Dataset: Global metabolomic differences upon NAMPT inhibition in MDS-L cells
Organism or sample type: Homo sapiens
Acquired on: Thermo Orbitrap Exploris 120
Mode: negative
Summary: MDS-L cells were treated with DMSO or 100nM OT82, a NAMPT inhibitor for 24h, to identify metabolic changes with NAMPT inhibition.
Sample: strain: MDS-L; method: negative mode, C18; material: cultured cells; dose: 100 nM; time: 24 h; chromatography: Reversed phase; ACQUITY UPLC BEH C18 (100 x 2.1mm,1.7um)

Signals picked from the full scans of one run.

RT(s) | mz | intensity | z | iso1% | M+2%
114 | 111.045 | 4.3e4 | - | - | -
114 | 329.233 | 3.2e5 | - | - | -
114 | 135.045 | 2.1e5 | - | - | -
114 | 435.202 | 2.0e5 | - | - | -
114 | 146.966 | 1.9e5 | - | - | -
114 | 301.129 | 1.9e5 | - | - | -
114 | 155.071 | 1.4e5 | - | - | -
114 | 277.184 | 1.1e5 | - | - | -
114 | 223.020 | 1.1e5 | - | - | -
114 | 94.925 | 1.1e5 | - | - | -
114 | 421.187 | 9.1e4 | - | - | -
114 | 151.040 | 7.3e4 | - | - | -
114 | 141.092 | 6.4e4 | - | - | -
114 | 174.887 | 6.0e4 | - | - | -
114 | 142.975 | 6.0e4 | - | - | -
114 | 118.016 | 5.3e4 | - | - | -
114 | 349.142 | 5.2e4 | - | - | -
114 | 263.165 | 4.1e4 | - | - | -
114 | 431.192 | 1.3e5 | - | - | -
114 | 401.302 | 1.2e5 | - | - | -
114 | 119.947 | 1.2e5 | - | - | -
114 | 375.239 | 8.3e4 | - | - | -
114 | 270.207 | 6.9e4 | - | - | -
114 | 128.005 | 5.9e4 | - | - | -
114 | 281.103 | 5.5e4 | - | - | -
114 | 489.234 | 4.9e4 | - | - | -
114 | 159.030 | 3.4e4 | - | - | -
115 | 309.153 | 1.8e5 | - | - | -
115 | 166.040 | 1.2e5 | - | - | -
115 | 355.195 | 7.6e4 | - | - | -
115 | 338.060 | 7.3e4 | - | - | -
115 | 355.140 | 6.6e4 | - | - | -
115 | 505.233 | 3.4e5 | - | - | -
115 | 347.151 | 3.2e5 | - | - | -
115 | 323.107 | 3.0e5 | - | - | -
115 | 315.145 | 2.9e5 | 1 | 19 | -
115 | 225.062 | 2.7e5 | - | - | -
115 | 266.148 | 2.2e5 | - | - | -
115 | 373.187 | 2.1e5 | - | - | -
115 | 371.208 | 1.3e5 | - | - | -
115 | 325.104 | 1.2e5 | - | - | -
115 | 355.112 | 1.2e5 | - | - | -
115 | 385.150 | 8.9e4 | - | - | -
115 | 311.150 | 8.8e4 | - | - | -
115 | 208.105 | 8.7e4 | - | - | -
115 | 211.046 | 7.9e4 | - | - | -
115 | 475.255 | 4.5e4 | - | - | -
115 | 453.234 | 3.8e4 | - | - | -
115 | 182.989 | 3.2e5 | - | - | -
115 | 321.174 | 1.9e5 | - | - | -
115 | 385.187 | 1.1e5 | - | - | -
115 | 144.046 | 9.7e4 | - | - | -
115 | 399.166 | 6.8e4 | - | - | -
115 | 223.046 | 6.6e4 | - | - | -
115 | 143.021 | 5.5e4 | - | - | -
115 | 323.150 | 5.4e4 | - | - | -
115 | 373.150 | 1.9e5 | - | - | -
115 | 237.062 | 1.4e5 | - | - | -
115 | 299.186 | 1.1e5 | - | - | -
115 | 277.144 | 1.1e5 | - | - | -
115 | 601.323 | 1.1e5 | - | - | -
115 | 305.033 | 1.0e5 | - | - | -
115 | 236.105 | 9.5e4 | - | - | -
115 | 369.156 | 7.2e4 | - | - | -
115 | 329.153 | 5.7e4 | - | - | -
115 | 251.129 | 4.6e4 | - | - | -
115 | 405.268 | 4.6e4 | - | - | -
115 | 305.023 | 4.0e4 | - | - | -
116 | 253.093 | 1.5e5 | - | - | -
116 | 429.213 | 1.3e5 | - | - | -
116 | 347.171 | 1.0e5 | - | - | -
116 | 223.028 | 1.0e5 | - | - | -
116 | 163.840 | 9.0e4 | - | - | -
116 | 177.041 | 5.9e4 | - | - | -
116 | 371.084 | 5.4e4 | - | - | -
116 | 471.224 | 5.0e4 | - | - | -
116 | 283.191 | 5.0e4 | - | - | -
116 | 363.122 | 4.6e4 | - | - | -
116 | 313.114 | 1.2e5 | - | - | -
116 | 335.021 | 1.2e5 | - | - | -
116 | 337.018 | 6.4e4 | - | - | -
116 | 353.161 | 6.0e4 | - | - | -
116 | 379.156 | 3.5e5 | 1 | 18 | -
116 | 283.104 | 2.9e5 | - | - | -
116 | 323.169 | 1.8e5 | - | - | -
116 | 371.124 | 9.7e4 | - | - | -
116 | 165.837 | 8.6e4 | - | - | -
116 | 555.273 | 7.8e4 | - | - | -
116 | 461.159 | 6.7e4 | - | - | -
116 | 528.309 | 6.6e4 | - | - | -
116 | 374.190 | 5.5e4 | - | - | -
117 | 369.127 | 2.9e5 | - | - | -
117 | 271.192 | 2.2e5 | - | - | -
117 | 396.146 | 1.1e5 | - | - | -
117 | 359.207 | 8.1e4 | - | - | -
117 | 183.013 | 6.9e4 | - | - | -
117 | 312.823 | 5.0e4 | - | - | -
117 | 327.218 | 5.0e4 | - | - | -
117 | 165.092 | 4.7e4 | - | - | -
117 | 319.177 | 4.5e4 | - | - | -
117 | 205.087 | 3.9e4 | - | - | -
117 | 130.087 | 3.7e4 | - | - | -
117 | 138.020 | 2.0e5 | - | - | -
117 | 92.928 | 1.5e5 | - | - | -
117 | 273.075 | 1.3e5 | - | - | -
117 | 357.192 | 1.1e5 | - | - | -
117 | 291.200 | 8.3e4 | - | - | -
117 | 287.186 | 7.7e4 | - | - | -
117 | 115.040 | 1.4e5 | - | - | -
117 | 87.045 | 9.4e4 | - | - | -
117 | 427.197 | 5.9e4 | - | - | -
117 | 201.113 | 5.3e4 | - | - | -
117 | 128.961 | 4.7e4 | - | - | -
117 | 95.025 | 4.1e4 | - | - | -
117 | 142.020 | 2.4e5 | - | - | -
117 | 168.030 | 2.3e5 | - | - | -
117 | 169.087 | 1.3e5 | - | - | -
117 | 269.176 | 8.6e4 | - | - | -
117 | 238.102 | 8.0e4 | - | - | -
117 | 473.239 | 7.3e4 | - | - | -
117 | 457.208 | 6.0e4 | - | - | -
117 | 261.080 | 4.8e4 | - | - | -
118 | 227.165 | 2.8e5 | - | - | -
118 | 155.108 | 1.3e5 | - | - | -
118 | 229.108 | 7.5e4 | - | - | -
118 | 277.181 | 7.3e4 | - | - | -
118 | 419.229 | 5.9e4 | - | - | -
118 | 135.044 | 5.7e4 | - | - | -
118 | 443.229 | 5.1e4 | - | - | -
118 | 471.223 | 5.1e4 | - | - | -
118 | 391.197 | 4.7e4 | - | - | -
118 | 329.197 | 4.0e4 | - | - | -
118 | 337.184 | 1.5e5 | - | - | -
118 | 339.145 | 1.5e5 | - | - | -
118 | 136.863 | 1.2e5 | - | - | -
118 | 238.098 | 8.3e4 | - | - | -
118 | 410.162 | 8.1e4 | - | - | -
118 | 385.140 | 7.1e4 | - | - | -
118 | 369.192 | 5.6e4 | - | - | -
118 | 213.077 | 4.2e4 | - | - | -
118 | 241.181 | 3.9e4 | - | - | -
118 | 393.172 | 3.8e5 | 1 | 22 | -
118 | 421.227 | 3.2e5 | 1 | 22 | -
118 | 407.187 | 2.7e5 | 1 | 21 | -
118 | 383.143 | 2.4e5 | - | - | -
118 | 473.403 | 1.8e5 | - | - | -
118 | 399.202 | 9.8e4 | - | - | -
118 | 335.190 | 8.9e4 | - | - | -
118 | 301.202 | 7.9e4 | - | - | -
118 | 361.166 | 7.8e4 | - | - | -
118 | 413.182 | 7.1e4 | - | - | -
118 | 191.108 | 6.8e4 | - | - | -
118 | 253.075 | 5.6e4 | - | - | -
118 | 224.122 | 5.2e4 | - | - | -
118 | 239.095 | 5.0e4 | - | - | -
118 | 441.253 | 3.4e5 | - | - | -
118 | 478.294 | 1.5e5 | - | - | -
118 | 295.086 | 1.0e5 | - | - | -
118 | 167.837 | 1.0e5 | - | - | -
118 | 497.129 | 9.7e4 | - | - | -
118 | 355.176 | 8.8e4 | - | - | -
118 | 449.312 | 8.1e4 | - | - | -
118 | 273.171 | 8.1e4 | - | - | -
118 | 183.103 | 7.8e4 | - | - | -
118 | 405.213 | 6.2e4 | - | - | -
118 | 177.056 | 4.4e4 | - | - | -
119 | 485.279 | 1.9e5 | - | - | -
119 | 281.139 | 6.9e4 | - | - | -
119 | 136.863 | 1.1e5 | - | - | -
119 | 529.304 | 8.1e4 | - | - | -
119 | 311.150 | 7.6e4 | - | - | -
119 | 573.330 | 6.8e4 | - | - | -
119 | 201.906 | 4.3e4 | - | - | -
119 | 150.002 | 1.9e5 | - | - | -
119 | 480.310 | 1.4e5 | - | - | -
119 | 463.291 | 7.5e4 | - | - | -
119 | 158.871 | 4.9e4 | - | - | -
119 | 485.239 | 4.7e4 | - | - | -
119 | 373.242 | 4.7e4 | - | - | -
119 | 99.009 | 3.9e4 | - | - | -
120 | 653.301 | 1.5e5 | - | - | -
120 | 415.234 | 9.7e4 | - | - | -
120 | 580.362 | 9.3e4 | - | - | -
120 | 475.175 | 5.4e4 | - | - | -
120 | 293.175 | 3.4e5 | 1 | 25 | -
120 | 411.242 | 2.9e5 | - | - | -
120 | 421.203 | 1.8e5 | - | - | -
120 | 415.197 | 1.4e5 | - | - | -
120 | 599.320 | 1.3e5 | - | - | -
120 | 291.160 | 1.1e5 | - | - | -
120 | 169.834 | 9.6e4 | - | - | -
120 | 136.967 | 6.0e4 | - | - | -
120 | 231.124 | 4.5e4 | - | - | -
120 | 173.082 | 4.1e4 | - | - | -
120 | 366.222 | 3.5e5 | - | - | -
120 | 463.265 | 1.8e5 | 2 | 54 | -
120 | 455.268 | 1.5e5 | - | - | -
120 | 397.158 | 1.2e5 | - | - | -
120 | 733.550 | 1.1e5 | - | - | -
120 | 452.278 | 8.9e4 | - | - | -
